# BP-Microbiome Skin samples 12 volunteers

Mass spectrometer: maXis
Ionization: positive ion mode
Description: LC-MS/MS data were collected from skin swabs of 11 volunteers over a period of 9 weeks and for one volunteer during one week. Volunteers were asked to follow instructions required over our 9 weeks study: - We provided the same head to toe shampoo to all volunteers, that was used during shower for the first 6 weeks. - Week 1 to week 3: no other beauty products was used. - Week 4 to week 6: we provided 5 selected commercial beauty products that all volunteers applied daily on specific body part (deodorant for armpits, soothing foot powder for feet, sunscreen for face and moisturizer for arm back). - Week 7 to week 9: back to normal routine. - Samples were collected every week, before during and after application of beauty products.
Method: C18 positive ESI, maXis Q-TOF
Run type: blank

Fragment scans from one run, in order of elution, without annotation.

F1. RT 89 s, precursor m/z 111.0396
87.003 54
88.007 44
88.025 100
91.035 61
97.026 52
99.015 39
100.029 50
102.017 53
108.018 13

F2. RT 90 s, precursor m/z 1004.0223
238.101 15
303.029 10
455.179 14
494.509 32
759.908 23
900.906 17
914.003 10
930.696 43
943.993 100
944.064 8
945.001 56
945.687 37
946.011 24
958.993 35

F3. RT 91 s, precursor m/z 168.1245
84.962 100
139.979 54
143.962 48
151.095 47
151.978 42
168.124 33

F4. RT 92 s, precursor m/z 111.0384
87.001 47
88.023 100
96.016 67
97.028 56
99.018 48
99.894 30

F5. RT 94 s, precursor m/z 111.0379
87.003 74
97.031 83
99.012 100
108.030 36

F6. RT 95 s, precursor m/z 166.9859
80.943 21
84.957 32
87.042 31
102.972 51
130.965 68
132.961 31
135.969 16
144.956 37
146.962 40
147.046 47
148.977 45
149.076 29
149.943 39
150.009 31
151.086 43
166.990 100

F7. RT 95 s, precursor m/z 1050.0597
114.095 25
115.086 34
129.051 100
132.116 45
159.844 12
295.204 14
536.853 15
625.671 10
650.400 3
736.705 19
745.955 18
806.695 15
869.084 25
908.811 24
918.263 12
921.072 16
927.727 17
956.096 18
973.391 26
973.645 11
992.650 11
1003.578 19
1006.402 7
1006.976 16
1007.670 8
1011.226 8
1047.895 16
1048.410 18

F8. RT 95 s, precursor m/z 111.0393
88.026 35
90.532 15
98.512 100
99.015 33
102.027 31
107.521 39

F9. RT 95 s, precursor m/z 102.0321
79.017 52
88.021 100
97.067 9
97.088 21

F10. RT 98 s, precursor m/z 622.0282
212.909 43
219.872 20
274.931 35
287.954 27
309.941 36
327.133 36
347.797 39
363.788 5
390.853 40
416.837 36
460.948 47
477.805 13
515.793 37
540.003 16
550.933 30
590.835 39
622.030 100

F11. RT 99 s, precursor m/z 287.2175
82.942 36
111.119 100
120.048 16
121.103 36
205.118 54
237.148 36
242.124 34
253.138 36
262.168 5
269.249 40
271.222 33

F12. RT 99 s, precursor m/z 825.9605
250.913 28
309.965 27
320.903 20
338.126 3
386.874 14
407.884 18
433.942 20
528.969 27
534.842 12
537.194 20
581.906 16
582.923 12
583.921 47
635.149 28
693.962 17
825.959 100

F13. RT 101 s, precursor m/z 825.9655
225.864 7
245.896 100
248.889 68
256.929 39
263.909 88
267.295 20
335.899 26
339.904 60
447.921 26
470.278 40
471.917 44
473.867 40
552.969 44
577.722 22
581.920 46
583.931 20
583.974 45
587.086 52
693.951 55
729.116 35
750.735 61
754.405 41
783.026 43
821.988 61
822.057 52

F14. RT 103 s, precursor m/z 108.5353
96.012 38
98.511 100
105.012 37

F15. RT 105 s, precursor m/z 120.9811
79.016 88
84.962 70
102.055 100
102.973 79

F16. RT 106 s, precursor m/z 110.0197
79.012 71
87.004 85
88.025 100
88.106 23
92.984 41
96.010 63

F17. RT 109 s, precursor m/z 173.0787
131.929 100

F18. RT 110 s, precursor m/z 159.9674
97.972 30
102.089 9
118.953 62
125.990 44
131.977 26
143.105 40
159.967 100

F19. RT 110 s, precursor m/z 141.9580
82.025 85
97.030 100

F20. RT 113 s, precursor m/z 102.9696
79.016 100
88.025 36
97.029 41

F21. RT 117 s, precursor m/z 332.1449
105.033 11
107.072 15
149.061 100
191.184 8
195.105 17
233.182 13
270.987 8
277.171 16
277.240 11
302.721 7
315.022 12

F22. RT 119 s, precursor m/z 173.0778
114.091 65
142.072 72
155.114 14
173.076 100

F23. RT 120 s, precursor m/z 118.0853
80.258 18
91.510 21
115.415 20
118.084 100

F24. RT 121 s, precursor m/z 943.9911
274.964 3
352.140 4
418.820 6
444.407 5
455.145 5
504.568 5
505.819 5
512.899 6
531.042 6
545.794 4
573.258 1
589.160 10
620.738 9
660.084 6
701.050 6
728.242 5
740.103 5
752.627 6
773.107 11
773.991 6
809.809 4
847.160 9
851.905 5
872.005 5
904.968 5
923.463 2
929.962 3
930.726 5
936.953 2
939.419 2
943.988 100

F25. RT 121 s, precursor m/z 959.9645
256.957 26
352.868 35
380.869 30
433.955 15
448.911 8
588.812 33
617.874 32
655.664 21
789.974 30
825.966 18
855.605 10
876.155 38
908.961 20
909.831 7
947.082 15
958.000 11
959.961 100

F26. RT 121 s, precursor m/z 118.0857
100.041 40
118.085 100

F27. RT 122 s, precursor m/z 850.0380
182.963 30
227.924 22
230.929 22
247.924 13
265.935 34
337.950 24
342.850 30
379.005 29
383.979 20
392.896 19
429.955 20
439.997 21
496.863 18
523.988 21
543.947 20
563.953 15
564.737 27
636.955 35
641.176 36
651.004 17
656.045 26
670.349 26
675.997 34
680.714 20
692.941 22
755.777 20
794.892 21
807.995 96
808.983 46
809.004 18
809.015 73
810.001 13
816.311 25
824.653 16
847.964 34
850.049 100

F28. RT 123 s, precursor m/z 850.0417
154.095 46
228.906 36
233.076 29
236.964 26
245.019 24
245.948 49
247.937 36
256.964 29
288.929 29
299.937 39
321.926 25
328.962 31
359.951 30
391.955 29
431.944 21
451.961 29
453.908 26
460.671 34
468.968 22
494.933 18
501.990 32
523.943 23
524.002 27
524.953 29
543.970 25
544.981 27
584.835 21
655.954 20
807.548 29
808.011 100
808.076 24
808.989 38
809.008 41
810.001 35
811.009 26
846.518 24

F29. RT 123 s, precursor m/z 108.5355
87.526 17
97.510 46
98.511 100
98.608 27

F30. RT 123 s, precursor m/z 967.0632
127.057 5
250.911 21
320.907 12
389.938 15
411.912 15
431.936 23
600.266 15
675.992 13
704.792 11
789.947 18
790.985 23
810.975 23
815.221 10
845.714 22
915.362 15
922.017 100
922.291 13
922.466 14
923.019 35
923.173 6
923.499 7
925.016 16
926.559 15

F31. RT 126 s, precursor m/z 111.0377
87.002 100
97.029 14
100.033 47

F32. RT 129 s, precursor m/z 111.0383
88.020 93
96.005 85
98.027 73
99.013 100
101.929 79

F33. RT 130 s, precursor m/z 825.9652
246.924 38
272.927 19
281.920 28
311.164 30
340.931 4
365.953 30
384.033 32
393.018 4
449.901 30
476.984 9
477.075 9
519.026 31
536.674 18
545.032 16
581.925 20
598.840 40
613.109 33
646.856 40
649.767 16
693.946 46
786.307 12
806.898 21
821.989 20
822.041 26
823.009 19
825.972 100

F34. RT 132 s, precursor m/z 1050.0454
114.103 44
115.080 48
128.087 24
129.053 97
132.121 100
226.946 28
335.404 11
427.744 27
454.946 29
509.967 26
676.638 20
678.697 20
718.697 41
726.746 15
729.943 21
732.793 34
740.384 18
744.192 15
767.137 32
786.608 33
839.003 36
848.641 38
861.803 46
938.554 21
940.748 28
943.992 40
945.003 27
1023.985 32
1047.992 24

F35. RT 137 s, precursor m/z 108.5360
97.514 100
98.512 98
98.577 20
98.634 20
98.974 11
99.251 14

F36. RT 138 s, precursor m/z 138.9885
84.962 100
102.976 72
120.015 99
120.979 68
132.922 47
132.970 27
138.988 73

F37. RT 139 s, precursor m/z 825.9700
125.028 32
140.058 23
247.884 35
267.906 18
315.930 19
343.955 25
349.894 23
358.891 20
377.899 14
385.776 18
422.960 32
449.893 18
543.947 31
558.208 23
559.933 37
581.923 36
582.908 25
598.986 14
599.677 16
599.930 11
604.833 21
615.751 27
629.002 15
666.823 18
677.983 20
693.936 20
700.671 24
704.734 30
776.920 30
777.967 15
790.001 23
802.922 11
819.289 12
821.998 20
825.958 100

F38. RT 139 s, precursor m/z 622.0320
244.932 96
245.934 66
267.949 82
277.048 62
295.050 79
312.013 84
337.099 93
390.280 37
407.017 54
468.693 11
477.996 59
490.718 66
499.041 59
509.568 27
509.891 64
540.018 48
562.778 73
576.829 54
577.067 100
578.032 66
602.021 71

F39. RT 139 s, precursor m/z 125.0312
81.011 100
97.098 92
99.024 68
107.053 10
125.030 75

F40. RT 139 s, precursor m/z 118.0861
84.962 7
101.019 19
113.965 9
118.085 100
